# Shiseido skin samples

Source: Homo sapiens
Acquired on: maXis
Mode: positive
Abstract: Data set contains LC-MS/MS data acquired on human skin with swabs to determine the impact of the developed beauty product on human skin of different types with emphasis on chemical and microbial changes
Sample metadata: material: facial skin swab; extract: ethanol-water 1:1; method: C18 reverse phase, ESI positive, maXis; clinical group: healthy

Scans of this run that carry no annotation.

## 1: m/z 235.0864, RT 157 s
91.892 4
131.003 5
138.024 19
147.037 18
149.025 22
160.969 10
170.963 22
172.076 18
187.997 17
189.001 26
189.031 15
207.024 12
207.059 16
209.067 11
219.045 38
219.890 7
224.033 11
235.090 100

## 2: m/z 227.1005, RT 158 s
123.108 15
127.064 22
167.075 26
173.011 17
178.910 14
196.080 24
200.056 16
207.947 6
207.979 13
208.066 18
209.162 31
227.104 100

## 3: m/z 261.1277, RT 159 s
151.028 8
187.045 8
202.105 5
215.079 6
225.067 5
246.086 6
261.130 100

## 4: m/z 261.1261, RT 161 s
102.092 10
120.043 1
155.038 8
200.017 8
204.075 6
227.121 4
242.939 6
243.016 5
243.255 6
261.130 100

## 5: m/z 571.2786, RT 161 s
160.986 7
181.045 23
250.135 8
278.138 8
284.894 7
296.156 14
306.128 7
324.149 8
342.180 7
343.106 6
343.161 7
368.165 8
385.193 6
414.185 6
494.129 6
496.670 6
547.528 17
571.282 100

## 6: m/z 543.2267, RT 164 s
125.043 16
173.090 16
267.136 14
283.072 18
284.857 14
374.443 15
388.985 17
433.984 16
448.863 17
454.128 18
461.153 23
466.814 15
479.205 14
497.227 100
498.227 14
507.501 16
513.827 18
536.335 25

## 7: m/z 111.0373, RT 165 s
88.023 100
90.525 61
98.511 77
99.015 40
99.531 70
100.125 5
107.510 37
108.540 66

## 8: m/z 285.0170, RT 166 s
108.043 6
109.042 7
110.054 9
130.016 6
142.042 9
149.142 5
156.010 100
156.054 8
157.010 5
175.045 8
211.111 11
219.022 5
266.246 6
267.046 6
269.136 11
269.161 8

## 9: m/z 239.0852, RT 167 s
133.088 51
171.066 21
192.057 8
192.102 38
196.996 21
227.090 5
230.926 22
234.983 21
239.087 100

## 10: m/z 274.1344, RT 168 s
89.060 9
97.010 10
111.038 10
131.062 8
184.071 8
209.001 8
210.952 8
211.040 11
219.084 16
222.143 9
229.093 9
233.253 8
234.944 14
248.944 8
250.114 9
263.127 7
264.132 9
274.136 100

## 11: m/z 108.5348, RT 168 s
91.055 33
97.515 36
98.021 5
98.515 100

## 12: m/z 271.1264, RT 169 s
103.037 5
123.120 7
157.089 6
174.982 5
184.165 8
189.043 9
191.958 10
203.055 6
218.094 7
233.075 7
234.951 19
235.062 6
243.044 7
249.117 14
251.078 5
253.036 7
254.967 6
271.128 100

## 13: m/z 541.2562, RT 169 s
168.034 18
172.057 19
173.080 23
180.078 23
209.132 20
217.078 24
251.859 23
323.132 18
397.987 21
437.119 21
462.306 30
481.260 29
504.827 21
525.948 19
532.108 23
539.275 42
539.624 27
541.260 100

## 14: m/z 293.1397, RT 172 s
133.084 3
157.080 1
158.088 1
161.064 2
173.061 1
183.077 2
189.040 6
196.083 2
205.090 2
207.051 2
218.100 1
233.069 5
240.109 3
249.116 4
251.077 2
271.129 19
277.095 8
293.142 100

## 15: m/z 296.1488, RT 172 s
89.062 5
133.098 3
147.019 3
162.065 2
184.967 3
195.904 2
197.086 2
198.082 3
202.106 4
212.064 3
228.126 2
229.107 2
272.134 3
285.087 2
286.153 2
291.189 2
294.147 7
296.149 100

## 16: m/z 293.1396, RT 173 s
89.060 2
144.078 3
157.084 4
160.059 2
161.060 2
166.090 2
174.069 3
183.074 2
189.042 7
207.050 4
218.100 7
227.105 5
233.069 7
249.115 4
251.080 3
271.132 23
277.095 3
293.142 100

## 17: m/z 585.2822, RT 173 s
171.080 8
268.152 7
277.028 6
278.971 6
287.928 6
378.923 5
389.240 5
430.884 5
435.513 6
466.796 7
482.749 9
521.191 5
525.275 6
526.282 5
542.696 6
582.314 6
583.297 15
585.288 100

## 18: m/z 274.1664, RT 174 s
84.964 27
89.061 100
114.086 46
177.113 87
178.088 16
183.171 25
185.124 27
201.005 42
216.907 36
222.126 26
234.953 64
237.944 41
247.088 27
255.902 21
257.053 50
262.056 37
264.302 18
274.168 24

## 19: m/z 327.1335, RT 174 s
161.092 11
189.021 9
189.039 11
195.121 18
213.957 14
221.084 10
233.234 14
272.113 10
277.093 14
290.015 14
304.135 100
306.127 9
308.028 9
311.076 12
315.086 14
321.130 9
325.155 9
325.272 17

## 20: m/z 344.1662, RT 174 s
95.086 6
114.054 5
254.137 100
255.140 15
326.159 5
344.167 22

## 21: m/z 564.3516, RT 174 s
133.084 18
167.066 10
177.109 9
185.134 8
211.082 9
332.874 8
340.135 11
358.915 12
398.295 9
415.274 10
453.984 9
458.828 13
460.303 9
519.252 10
530.045 9
547.328 46
548.335 13
564.355 100

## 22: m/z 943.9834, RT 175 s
291.175 7
459.163 11
549.090 7
550.174 5
555.262 8
588.956 14
658.544 15
712.086 13
756.521 14
792.900 11
811.644 15
830.350 8
855.830 12
890.670 6
902.023 12
908.836 12
922.292 15
943.987 100

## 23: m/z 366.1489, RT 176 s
113.020 17
137.058 18
146.981 26
159.115 15
236.105 16
277.117 30
289.985 19
291.053 13
296.948 15
301.126 17
305.079 22
313.217 15
321.119 15
334.136 13
348.894 19
349.196 12
354.933 16
366.154 100

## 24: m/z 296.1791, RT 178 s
89.060 41
117.089 10
124.083 8
133.085 100
134.092 12
155.100 8
164.105 11
177.110 37
181.046 8
199.119 10
211.065 7
216.124 15
221.141 7
222.982 8
239.148 8
262.163 13
272.055 8
283.171 10

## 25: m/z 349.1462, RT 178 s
155.104 8
163.030 10
189.042 15
198.937 8
224.124 9
229.142 11
233.073 15
251.079 21
277.092 8
278.102 11
317.158 8
321.114 7
326.143 100
326.253 12
327.141 13
327.654 11
328.139 8
338.377 8

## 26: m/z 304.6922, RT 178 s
89.062 31
114.055 37
144.075 33
177.107 100
178.126 47
191.056 46
199.052 43
211.062 42
214.106 72
221.136 35
239.147 32
243.956 42
261.077 32
271.894 31
288.121 41
296.178 39
302.191 29
303.128 28

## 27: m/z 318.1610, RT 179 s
84.082 13
174.968 9
200.124 15
216.081 27
216.103 8
229.142 11
238.057 12
241.130 12
249.981 20
254.237 10
263.074 14
280.128 17
281.176 13
290.895 13
291.901 14
306.870 11
314.115 21
318.163 100

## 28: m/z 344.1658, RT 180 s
89.057 17
95.084 14
163.070 24
181.014 19
185.132 15
191.055 15
193.066 21
202.110 14
206.995 16
227.040 17
230.928 17
235.094 13
254.139 100
272.975 14
325.090 19
326.159 21
342.251 14
344.166 37

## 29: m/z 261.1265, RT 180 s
102.088 4
124.117 3
125.097 4
129.053 2
184.097 4
189.110 3
190.089 4
202.078 7
207.053 5
214.926 4
227.127 4
236.873 5
237.060 1
241.071 3
241.950 5
242.906 5
245.138 12
261.129 100

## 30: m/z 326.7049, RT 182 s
89.060 91
133.086 100
139.046 13
155.097 15
170.075 13
175.094 17
177.112 60
177.141 28
191.088 18
199.122 12
210.115 17
221.139 17
229.070 14
243.107 13
283.173 67
295.178 12
297.909 13
307.100 14

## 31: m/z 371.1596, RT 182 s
189.043 9
207.048 13
233.070 16
234.082 12
234.836 12
251.079 27
277.090 15
277.113 10
286.101 10
300.165 10
303.111 11
321.120 11
331.170 9
337.171 47
337.672 15
348.160 100
348.663 45
349.165 26

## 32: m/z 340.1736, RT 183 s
87.042 7
101.061 7
189.112 6
229.126 5
265.161 5
291.899 5
313.202 6
317.150 6
321.017 5
321.895 6
329.685 7
330.396 3
331.390 6
336.753 3
337.129 2
338.109 11
338.168 18
340.178 100

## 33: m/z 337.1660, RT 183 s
83.059 31
89.059 32
136.079 23
177.108 22
205.096 22
263.068 19
275.046 21
288.040 28
290.900 22
291.871 26
292.889 19
293.142 30
300.127 33
302.900 24
305.884 21
315.125 26
315.156 32
337.168 100

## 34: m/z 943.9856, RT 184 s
286.083 3
329.175 4
382.813 3
433.111 3
499.440 5
532.515 6
613.907 7
622.977 5
679.206 5
733.261 6
737.919 4
742.954 5
788.889 5
816.499 6
854.087 6
859.719 4
940.959 9
943.990 100

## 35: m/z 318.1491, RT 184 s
76.035 32
123.113 27
144.066 100
145.074 55
152.954 32
177.006 29
181.050 38
183.091 31
188.092 74
195.024 37
217.073 30
226.990 27
241.066 27
242.907 39
288.086 33
299.086 30
299.899 38
318.148 44

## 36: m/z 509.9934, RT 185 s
151.045 24
154.124 19
183.065 15
191.079 20
251.020 23
253.085 20
315.389 24
366.863 18
377.094 17
428.825 17
465.318 17
476.084 18
484.141 19
491.847 18
498.497 100
498.981 17
507.510 20
507.996 61

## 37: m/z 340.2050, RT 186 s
88.089 5
89.060 71
101.023 5
124.079 17
133.085 100
155.101 16
177.110 75
178.113 6
179.076 5
179.129 5
189.123 5
202.086 5
221.137 21
239.147 11
249.116 5
265.167 10
283.173 17
334.885 5

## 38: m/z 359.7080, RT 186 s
89.059 100
133.085 84
166.090 30
177.112 42
196.084 23
205.090 23
210.113 33
232.130 54
233.066 26
240.109 31
254.137 33
263.077 49
277.092 47
283.175 33
284.141 23
337.168 42
337.671 47
351.195 79

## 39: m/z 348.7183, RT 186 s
89.059 100
90.065 17
131.067 13
133.088 78
145.044 9
151.097 17
177.113 41
193.039 13
199.102 10
210.117 15
217.101 14
221.134 25
245.125 9
287.153 11
320.887 9
328.374 11
336.910 10
340.209 24

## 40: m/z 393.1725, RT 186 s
145.017 11
167.070 19
207.055 12
233.072 11
251.092 11
277.100 13
295.105 10
304.139 10
310.100 13
334.970 10
359.180 16
359.697 20
360.705 11
362.184 12
370.118 13
370.170 100
370.672 23
371.178 16

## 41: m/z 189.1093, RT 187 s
125.097 43
152.947 9
170.962 12
171.098 24
171.154 9
189.112 100

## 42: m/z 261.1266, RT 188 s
115.037 3
157.080 3
165.044 3
207.051 1
209.046 3
209.093 2
220.108 5
235.048 3
240.107 4
244.021 3
245.025 4
245.067 4
249.087 3
252.118 1
257.941 5
261.129 100

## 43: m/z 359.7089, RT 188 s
89.060 49
107.066 63
151.040 35
177.116 65
200.029 55
209.125 43
227.174 100
255.043 70
267.909 65
268.910 53
272.881 46
283.171 61
287.148 37
293.095 36
327.201 44
352.360 41
353.028 38
357.213 42

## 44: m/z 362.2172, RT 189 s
87.042 4
89.060 82
90.065 5
102.066 6
124.081 5
131.071 6
133.086 100
134.089 6
155.097 17
164.103 6
177.112 62
178.112 7
186.117 5
221.139 14
239.145 4
265.163 8
283.173 10
327.200 6

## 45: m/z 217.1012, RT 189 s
171.031 5
174.968 8
176.012 2
199.990 5
205.071 3
217.104 100

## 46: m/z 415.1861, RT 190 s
189.041 27
233.068 17
260.108 11
270.825 15
277.096 33
337.197 14
348.668 11
351.841 16
367.102 11
377.184 14
381.190 28
382.197 15
382.709 12
385.119 13
392.187 100
393.190 12
395.214 12
397.220 13

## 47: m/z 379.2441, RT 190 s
89.059 22
133.085 100
177.109 20
196.084 39
222.161 21
263.123 20
277.958 20
280.047 21
283.162 23
307.154 30
318.094 19
319.902 49
327.194 24
348.922 27
351.204 21
359.870 28
360.995 28
362.241 35

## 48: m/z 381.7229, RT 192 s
85.037 7
89.060 83
89.083 11
133.085 100
133.115 8
146.087 8
151.098 10
164.103 7
173.116 9
177.111 46
186.115 9
219.056 7
221.135 28
283.176 28
286.136 8
306.982 9
327.194 17
380.132 8

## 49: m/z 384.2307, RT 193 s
89.059 66
111.072 6
133.086 100
134.094 5
155.098 10
168.105 4
177.111 45
178.118 5
195.124 4
199.123 11
221.138 14
239.145 9
283.175 8
327.195 9

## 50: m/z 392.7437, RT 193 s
89.059 67
111.074 6
117.088 5
133.085 100
166.088 7
177.112 41
188.098 8
195.123 7
210.112 8
221.139 19
232.127 7
239.150 9
243.150 7
265.163 9
283.173 10
309.196 6
377.324 5
384.229 12

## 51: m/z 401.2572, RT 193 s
89.059 80
133.085 100
166.086 28
177.110 68
221.137 33
233.070 17
240.103 12
254.146 12
262.130 42
277.100 47
283.170 26
287.145 18
383.252 13
384.236 25
384.744 14
392.744 24
395.220 50
395.724 14

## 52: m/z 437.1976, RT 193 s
145.018 12
201.035 12
207.053 53
219.087 11
233.069 40
251.078 33
277.092 51
295.106 11
351.821 11
392.180 13
402.883 13
403.205 30
406.217 15
414.199 100
414.697 58
415.214 16
415.694 12
434.496 12

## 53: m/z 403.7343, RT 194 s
89.063 13
108.078 12
133.086 100
144.072 13
146.094 15
158.053 15
221.129 12
222.149 14
261.078 17
274.099 12
305.148 16
314.851 12
363.169 14
367.046 15
373.871 12
381.185 17
383.356 16
395.218 33

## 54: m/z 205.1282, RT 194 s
160.985 2
178.123 10
179.153 1
186.010 5
188.969 4
196.133 4
203.085 2
205.130 100

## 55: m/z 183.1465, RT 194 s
84.960 10
89.938 6
100.050 7
100.077 5
126.014 9
131.973 6
141.960 5
149.985 10
151.963 6
156.139 100
157.141 24
159.967 10
159.987 8
160.983 6
161.074 7
162.008 6
174.190 6
183.147 75

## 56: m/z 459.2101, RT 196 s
189.041 17
225.065 6
233.068 40
251.079 30
277.096 18
278.096 9
284.143 7
321.120 8
370.170 13
392.183 11
393.195 10
414.202 12
425.220 43
425.720 28
428.228 7
436.213 100
436.713 26
437.219 26

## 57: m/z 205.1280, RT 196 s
144.087 8
167.029 8
172.961 8
178.121 14
179.116 1
185.971 9
188.965 7
194.103 12
205.132 100

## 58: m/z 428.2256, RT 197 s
89.063 17
133.087 15
155.097 4
177.110 12
188.101 5
195.119 4
209.934 3
265.165 3
309.022 3
373.221 3
375.182 4
397.318 3
397.441 3
417.234 4
417.754 3
425.721 3
426.221 7
428.231 100

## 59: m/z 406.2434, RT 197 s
89.060 52
89.094 25
90.061 24
131.070 22
133.085 100
157.100 19
177.123 24
202.122 23
203.068 20
221.140 51
251.094 21
283.174 27
305.818 45
306.150 35
315.110 22
328.108 25
334.860 35
391.852 25

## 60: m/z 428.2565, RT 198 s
87.044 5
89.059 66
90.060 4
102.067 5
124.080 9
133.085 100
134.089 9
155.098 14
164.104 5
168.106 4
177.111 67
178.114 4
199.124 11
221.136 22
239.148 7
243.150 7
265.163 5
283.174 7
